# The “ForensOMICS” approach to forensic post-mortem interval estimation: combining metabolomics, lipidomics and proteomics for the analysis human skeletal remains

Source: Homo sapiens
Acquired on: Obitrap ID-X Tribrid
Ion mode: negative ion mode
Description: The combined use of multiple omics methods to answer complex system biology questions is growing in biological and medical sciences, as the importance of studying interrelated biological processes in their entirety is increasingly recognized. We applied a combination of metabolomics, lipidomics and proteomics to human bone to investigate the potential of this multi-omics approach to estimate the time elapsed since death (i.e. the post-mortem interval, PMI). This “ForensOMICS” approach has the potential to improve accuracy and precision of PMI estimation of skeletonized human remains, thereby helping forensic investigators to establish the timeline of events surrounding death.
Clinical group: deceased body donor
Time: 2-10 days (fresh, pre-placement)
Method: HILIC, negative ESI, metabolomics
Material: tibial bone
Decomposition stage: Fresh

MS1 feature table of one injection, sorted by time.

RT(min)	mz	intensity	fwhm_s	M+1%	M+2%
2.25	712.987	3.6e4	4	-	-
2.26	730.998	1.4e5	6	29	-
2.26	744.492	7.8e4	18	-	-
2.26	411.310	7.5e4	7	32	-
2.26	721.451	6.0e4	11	-	-
2.26	843.488	4.4e4	9	-	-
2.27	599.319	1.2e5	6	36	-
2.27	483.330	1.2e5	8	37	-
2.27	543.388	1.0e5	8	36	-
2.27	641.424	9.9e4	11	40	-
2.27	445.258	9.6e4	20	-	-
2.27	357.299	7.9e4	10	-	-
2.27	627.144	5.7e4	5	-	-
2.27	653.425	5.1e4	19	-	-
2.27	570.406	5.0e4	10	-	-
2.27	880.582	4.9e4	9	-	-
2.27	526.313	4.7e4	6	51	-
2.27	380.315	4.6e4	6	-	-
2.27	923.605	4.4e4	20	-	-
2.27	354.300	4.4e4	6	-	-
2.27	730.328	4.0e4	19	-	-
2.27	586.360	4.0e4	37	-	-
2.27	835.552	3.8e4	25	-	-
2.28	717.468	5.0e4	16	-	-
2.28	587.377	4.6e4	15	44	-
2.28	509.332	3.7e4	4	-	-
2.29	455.299	1.4e5	7	29	-
2.29	428.315	1.1e5	5	33	-
2.30	495.330	6.2e4	16	-	-
2.30	370.294	3.6e4	4	-	-
2.31	443.299	2.0e5	8	30	-
2.31	569.403	1.6e5	8	-	-
2.31	508.303	1.0e5	5	30	-
2.31	659.563	4.3e4	5	68	-
2.31	839.547	4.1e4	28	-	-
2.32	865.600	1.6e5	21	-	-
2.32	667.440	1.2e5	19	49	-
2.32	437.325	1.1e5	7	42	-
2.32	881.595	1.0e5	13	73	-
2.32	739.497	9.6e4	25	55	-
2.32	480.339	9.0e4	8	-	-
2.32	713.479	7.8e4	28	-	-
2.32	871.610	7.6e4	9	54	-
2.32	898.631	6.9e4	7	-	-
2.32	484.308	4.9e4	6	-	-
2.32	855.579	4.9e4	13	-	-
2.32	908.614	4.3e4	30	-	-
2.32	687.128	4.0e4	6	-	-
2.32	522.318	4.0e4	6	-	-
2.32	781.507	3.7e4	14	-	-
2.32	777.513	3.6e4	36	-	-
2.33	631.531	8.5e4	5	36	-
2.33	517.298	3.9e4	21	-	-
2.33	853.563	3.7e4	19	-	-
2.34	507.119	1.0e5	5	47	-
2.34	867.578	7.7e4	25	-	-
2.34	809.538	4.5e4	8	-	-
2.34	353.304	4.4e4	8	-	-
2.35	582.407	1.0e5	10	23	-
2.35	455.264	5.7e4	5	-	-
2.35	899.604	5.1e4	13	-	-
2.35	714.483	4.4e4	22	-	-
2.35	890.603	4.0e4	21	-	-
2.36	841.601	1.7e5	9	47	-
2.36	891.616	1.4e5	9	49	-
2.36	883.610	1.2e5	12	56	30
2.36	839.585	1.2e5	23	-	-
2.36	909.627	1.0e5	12	53	-
2.36	733.487	9.3e4	8	45	-
2.36	866.604	9.2e4	22	-	-
2.36	897.627	8.9e4	8	-	-
2.36	907.611	8.1e4	14	-	-
2.36	441.320	7.3e4	8	27	-
2.36	857.595	4.2e4	11	-	-
2.36	783.522	4.1e4	18	-	-
2.36	368.315	3.9e4	6	-	-
2.36	529.279	3.7e4	5	-	-
2.36	895.572	3.6e4	22	-	-
2.37	509.348	9.1e4	17	-	-
2.37	869.595	8.6e4	16	62	-
2.37	468.339	6.5e4	9	-	-
2.37	864.588	6.4e4	6	-	-
2.37	811.553	6.0e4	14	-	-
2.37	458.318	4.9e4	7	-	-
2.37	896.614	4.5e4	13	-	-
2.37	921.589	4.1e4	21	-	-
2.37	613.429	3.9e4	6	-	-
2.38	391.250	1.5e5	5	30	-
2.39	721.487	1.5e5	14	-	-
2.39	653.403	9.1e4	5	65	-
2.39	530.300	8.3e4	6	33	28
2.39	394.331	7.8e4	6	-	-
2.39	691.438	6.4e4	7	45	-
2.39	880.264	5.9e4	6	-	-
2.39	666.274	4.6e4	5	-	-
2.39	765.512	4.4e4	25	-	-
2.40	457.315	2.2e5	5	-	-
2.40	447.062	1.9e5	7	36	22
2.40	744.290	1.9e5	6	28	-
2.40	467.336	1.8e5	9	-	-
2.40	655.418	1.8e5	5	45	13
2.40	733.134	1.3e5	6	58	55
2.40	691.396	1.2e5	6	43	38
2.40	1035.659	1.1e5	5	53	-
2.40	592.291	1.1e5	5	24	-
2.40	421.297	1.0e5	27	24	-
2.40	812.277	9.7e4	6	32	-
2.40	657.136	9.6e4	6	56	49
2.40	895.611	7.7e4	11	-	-
2.40	718.415	6.6e4	6	-	-
2.40	738.273	6.5e4	5	-	-
2.40	741.512	6.4e4	10	60	-
2.40	806.260	4.9e4	6	-	-
2.40	682.259	4.8e4	6	-	-
2.40	911.641	4.6e4	17	-	-
2.40	455.336	4.3e4	8	-	-
2.40	425.325	4.2e4	10	-	-
2.40	1023.693	4.2e4	15	-	-
2.40	629.424	3.9e4	26	-	-
2.40	535.384	3.8e4	16	-	-
2.40	997.677	3.7e4	12	-	-
2.40	536.795	3.7e4	6	-	-
2.41	480.307	1.2e5	6	47	-
2.41	670.286	7.2e4	6	39	-
2.41	768.529	5.1e4	18	-	-
2.41	557.319	4.6e4	6	-	-
2.41	543.897	3.7e4	4	-	-
2.42	660.280	7.1e4	6	-	-
2.42	598.287	5.7e4	6	-	-
2.42	734.261	4.8e4	5	-	-
2.42	379.320	4.4e4	5	-	-
2.44	443.347	6.1e4	5	-	-
2.44	794.546	3.8e4	23	-	-
2.45	452.276	1.4e5	5	-	-
2.45	493.068	1.3e5	8	39	26
2.45	419.255	1.2e5	5	-	-
2.45	631.440	8.1e4	7	41	-
2.45	722.488	7.7e4	15	-	-
2.45	767.528	7.6e4	12	-	-
2.45	361.273	6.4e4	11	-	-
2.45	417.335	3.9e4	3	-	-
2.46	783.559	1.7e5	6	54	-
2.46	855.615	1.1e5	8	-	-
2.46	749.591	1.1e5	5	65	-
2.46	488.282	9.8e4	4	-	-
2.46	707.544	7.9e4	5	42	-
2.46	602.369	6.9e4	3	-	-
2.46	371.219	5.8e4	3	-	-
2.46	489.285	5.5e4	4	-	-
2.46	637.430	5.5e4	19	-	-
2.46	797.539	5.4e4	20	-	-
2.46	369.084	5.2e4	52	-	-
2.46	897.589	4.8e4	30	-	-
2.46	506.322	4.4e4	5	-	-
2.46	439.353	3.8e4	6	-	-
2.46	599.414	3.8e4	6	-	-
2.46	1062.678	3.7e4	5	-	-
2.47	881.631	9.8e4	9	76	-
2.48	702.318	1.1e5	6	32	-
2.48	838.572	6.2e4	11	-	-
2.48	770.306	5.1e4	8	-	-
2.48	403.156	4.9e4	5	-	-
2.48	747.504	4.1e4	16	65	-
2.48	799.554	3.7e4	10	-	-
2.49	668.473	1.4e5	5	-	-
2.49	478.292	1.3e5	7	30	-
2.49	657.455	1.2e5	9	-	-
2.49	823.554	1.0e5	19	-	-
2.49	439.305	5.1e4	6	-	-
2.49	705.455	4.4e4	23	59	-
2.49	557.404	4.0e4	11	-	-
2.50	353.141	1.1e5	5	33	-
2.50	422.326	6.6e4	6	-	-
2.50	793.543	6.1e4	24	-	-
2.50	701.162	5.5e4	5	48	-
2.50	877.561	5.2e4	7	-	-
2.50	856.619	4.2e4	13	-	-
2.52	893.632	1.9e5	11	56	-
2.52	723.502	1.5e5	9	47	-
2.52	755.528	1.2e5	7	54	-
2.52	592.360	4.2e4	7	-	-
2.53	753.512	7.7e4	16	57	-
2.53	597.398	6.6e4	8	-	-
2.53	553.034	4.5e4	5	-	-
2.53	821.538	4.1e4	39	-	-
2.53	653.425	3.9e4	13	-	-
2.54	413.325	2.1e5	6	23	-
2.54	651.445	1.8e5	8	43	-
2.54	537.378	8.9e4	9	-	-
2.54	779.528	7.0e4	27	63	-
2.54	824.557	6.3e4	19	-	-
2.54	579.349	5.6e4	6	-	-
2.54	674.448	4.3e4	6	-	-
2.54	553.333	4.0e4	5	-	-
2.54	717.463	3.9e4	10	-	-
2.54	898.591	3.8e4	23	-	-
2.54	409.291	3.7e4	6	-	-
2.54	676.390	3.6e4	20	-	-
2.55	781.544	1.9e5	8	51	-
2.55	735.502	9.5e4	20	58	-
2.55	742.473	9.5e4	10	-	-
2.55	715.454	7.8e4	15	-	-
2.55	613.429	5.6e4	7	52	-
2.55	861.569	5.0e4	24	-	-
2.55	703.477	5.0e4	8	-	-
2.55	820.561	4.9e4	15	-	-
2.55	725.592	4.8e4	5	-	-
2.55	786.540	4.5e4	5	-	-
2.55	625.394	4.1e4	7	-	-
2.56	379.156	2.0e5	5	33	-
2.56	433.330	1.3e5	8	34	-
2.56	611.505	1.2e5	5	53	-
2.56	387.285	1.1e5	5	-	-
2.56	623.414	7.4e4	8	42	-
2.56	559.471	5.6e4	4	-	-
2.56	464.282	5.5e4	5	-	-
2.56	406.344	4.8e4	5	-	-
2.56	771.614	4.6e4	7	-	-
2.56	409.342	4.2e4	7	-	-
2.56	624.391	3.7e4	5	-	-
2.56	583.419	3.7e4	14	-	-
2.57	562.357	9.3e4	5	-	-
2.57	381.335	5.3e4	7	-	-
2.57	574.358	4.5e4	6	-	-
2.57	785.538	4.3e4	19	-	-
2.58	535.339	6.9e4	5	-	-
2.58	557.367	4.8e4	8	-	-
2.58	547.339	4.0e4	6	-	-
2.58	878.564	3.7e4	7	-	-
2.58	1051.684	3.6e4	8	89	-
2.59	903.581	4.2e4	8	-	-
2.60	551.393	1.1e5	8	29	-
2.60	550.350	7.4e4	5	38	-
2.60	611.414	5.5e4	11	44	-
2.60	684.416	4.9e4	9	-	-
2.60	831.636	4.4e4	6	54	-
2.60	552.461	4.0e4	4	-	-
2.60	858.654	3.9e4	5	-	-
2.60	678.464	3.8e4	13	-	-
2.60	643.441	3.6e4	5	-	-
2.61	593.365	1.9e5	8	38	-
2.61	627.445	1.6e5	6	36	-
2.61	578.380	7.3e4	5	-	-
2.61	771.560	5.2e4	10	-	-
2.61	981.684	5.1e4	12	-	-
2.61	355.284	4.3e4	5	-	-
2.61	711.430	3.6e4	10	-	-
2.62	588.373	8.3e4	7	32	-
2.62	561.354	7.8e4	7	-	-
2.62	368.279	4.6e4	6	-	-
2.62	362.245	4.5e4	6	-	-
2.62	857.652	4.1e4	7	-	-
2.62	571.109	3.8e4	4	-	-
2.62	729.339	3.7e4	6	-	-
2.63	372.274	1.8e5	6	23	-
2.63	594.337	9.1e4	6	37	-
2.63	353.182	7.4e4	6	-	-
2.63	661.352	7.3e4	7	32	-
2.63	662.324	4.5e4	4	-	-
2.63	825.479	4.0e4	15	-	-
2.64	710.428	5.9e4	8	-	-
2.64	733.487	5.6e4	7	-	-
2.64	795.615	4.4e4	5	-	-
2.64	893.593	3.7e4	3	-	-
2.64	416.300	3.7e4	4	-	-
2.65	620.352	8.6e4	6	-	-
2.65	366.086	4.0e4	44	-	-
2.66	419.351	4.9e4	7	-	-
2.66	395.315	4.5e4	5	-	-
2.67	653.461	1.9e5	9	-	-
2.67	471.331	1.4e5	6	33	-
2.67	386.289	8.2e4	5	-	-
2.67	462.297	8.1e4	6	-	-
2.67	823.464	5.2e4	15	58	-
2.67	688.340	4.5e4	8	-	-
2.67	905.657	4.3e4	4	-	-
2.68	783.560	1.4e5	7	63	-
2.68	741.513	5.0e4	7	63	-
2.68	726.385	3.8e4	9	-	-
2.69	731.155	7.9e4	6	71	47
2.69	832.563	4.9e4	6	-	-
2.69	772.374	4.8e4	9	68	-
2.69	545.332	3.9e4	5	-	-
2.70	625.430	1.3e5	6	38	-
2.70	539.393	9.7e4	8	31	-
2.70	807.152	8.7e4	6	80	62
2.73	588.337	4.3e4	7	-	-
2.73	582.878	3.7e4	21	-	-
2.73	571.345	6.3e4	9	-	-
2.73	1009.716	3.9e4	11	-	-
2.74	697.487	2.2e5	7	44	-
2.74	412.121	4.1e4	12	-	-
2.75	813.569	6.1e4	8	-	-
2.75	374.326	3.7e4	3	-	-
2.76	530.370	7.8e4	46	-	-
2.77	416.282	1.3e5	36	-	-
2.77	846.577	4.5e4	17	-	-
2.77	773.448	3.8e4	4	-	-
2.78	908.296	7.0e4	6	-	-
2.78	521.081	6.6e4	6	-	-
2.78	383.315	6.6e4	5	-	-
2.78	467.336	5.0e4	9	-	-
2.78	988.985	4.9e4	4	-	-
2.78	799.465	4.8e4	2	-	-
2.78	573.362	4.2e4	7	-	-
2.78	866.563	4.1e4	6	-	-
2.78	869.632	3.9e4	10	-	-
2.78	374.289	3.8e4	5	-	-
2.79	403.322	8.3e4	6	-	-
2.79	558.331	7.8e4	5	-	-
2.79	993.590	7.3e4	4	60	-
2.79	620.323	6.8e4	5	-	-
2.79	1092.726	4.7e4	5	-	-
2.79	865.562	4.2e4	9	-	-
2.79	626.318	4.1e4	6	-	-
2.80	766.304	4.5e4	7	-	-
2.80	554.412	4.4e4	4	-	-
2.80	886.590	3.7e4	6	-	-
2.81	772.322	2.1e5	6	38	-
2.81	840.309	1.3e5	5	28	-
2.81	649.443	1.2e5	7	39	-
2.81	475.341	1.1e5	6	43	-
2.81	613.393	9.7e4	6	-	-
2.81	561.375	8.9e4	11	-	-
2.81	755.528	8.9e4	7	-	-
2.81	1054.706	7.9e4	7	-	-
2.81	878.602	7.5e4	8	-	-
2.81	353.162	7.3e4	5	-	-
2.81	441.279	7.0e4	10	-	-
2.81	699.502	6.6e4	4	69	-
2.81	698.317	6.5e4	5	-	-
2.81	710.291	6.2e4	5	-	-
2.81	679.441	5.5e4	10	-	-
2.81	375.256	5.3e4	9	-	-
2.81	961.658	5.2e4	14	-	-
2.81	875.623	4.8e4	10	-	-
2.81	778.278	4.1e4	6	-	-
2.81	567.388	4.1e4	4	-	-
2.81	835.553	4.1e4	21	-	-
2.81	834.292	3.9e4	5	-	-
2.82	587.505	1.9e5	3	38	-
2.82	511.471	1.8e5	3	46	-
2.82	795.560	1.5e5	9	65	-
2.82	564.264	1.1e5	5	-	-
2.82	1091.721	9.5e4	3	-	-
2.82	469.352	8.9e4	6	-	-
2.82	772.484	8.1e4	14	-	-
2.82	440.283	7.7e4	4	-	-
2.82	701.592	6.8e4	2	-	-
2.82	469.127	6.7e4	9	-	-
2.82	656.440	5.2e4	6	-	-
2.82	713.477	5.0e4	10	-	-
2.82	591.461	4.5e4	9	-	-
2.82	600.410	4.4e4	7	-	-
2.82	732.441	4.2e4	5	-	-
2.82	661.401	3.9e4	10	-	-
2.83	821.612	2.2e5	8	49	-
2.83	707.471	2.1e5	20	47	-
2.83	601.393	2.1e5	7	-	-
2.83	403.287	1.9e5	10	-	-
2.83	807.559	1.8e5	14	60	-
2.83	537.487	1.7e5	4	-	-
2.83	617.353	1.6e5	11	35	-
2.83	822.578	1.6e5	10	-	-
2.83	439.282	1.5e5	8	-	-
2.83	691.477	1.4e5	10	55	-
2.83	553.409	1.4e5	5	-	-
2.83	405.302	1.3e5	12	29	-
2.83	494.359	1.2e5	10	-	-
2.83	420.321	1.2e5	15	-	-
2.83	453.357	1.1e5	7	-	-
2.83	831.559	9.8e4	27	-	-
2.83	483.327	9.3e4	10	43	-
2.83	769.544	9.2e4	8	50	-
2.83	694.495	9.2e4	13	-	-
2.83	753.474	9.1e4	9	46	-
2.83	692.538	9.0e4	6	-	-
2.83	422.111	8.9e4	10	-	-
2.83	599.377	8.7e4	8	-	-
2.83	823.554	8.4e4	9	-	-
2.83	845.575	8.2e4	19	-	-
2.83	753.512	8.1e4	6	47	-
2.83	765.476	8.0e4	10	-	-
2.83	751.533	7.9e4	11	46	-
2.83	875.584	7.8e4	9	69	-
2.83	642.377	7.7e4	13	-	-
2.83	658.458	7.6e4	8	-	-
2.83	889.600	7.6e4	18	-	-
2.83	406.269	7.4e4	7	-	-
2.83	868.621	7.2e4	6	-	-
2.83	570.337	7.2e4	11	-	-
2.83	688.311	6.8e4	7	-	-
2.83	1007.701	6.8e4	7	-	-
2.83	805.621	6.6e4	10	58	-
2.83	757.467	6.5e4	13	-	-
2.83	377.299	6.5e4	10	-	-
2.83	540.365	5.9e4	4	-	-
2.83	882.596	5.8e4	10	-	-
2.83	494.151	5.3e4	18	-	-
2.83	893.594	5.2e4	16	-	-
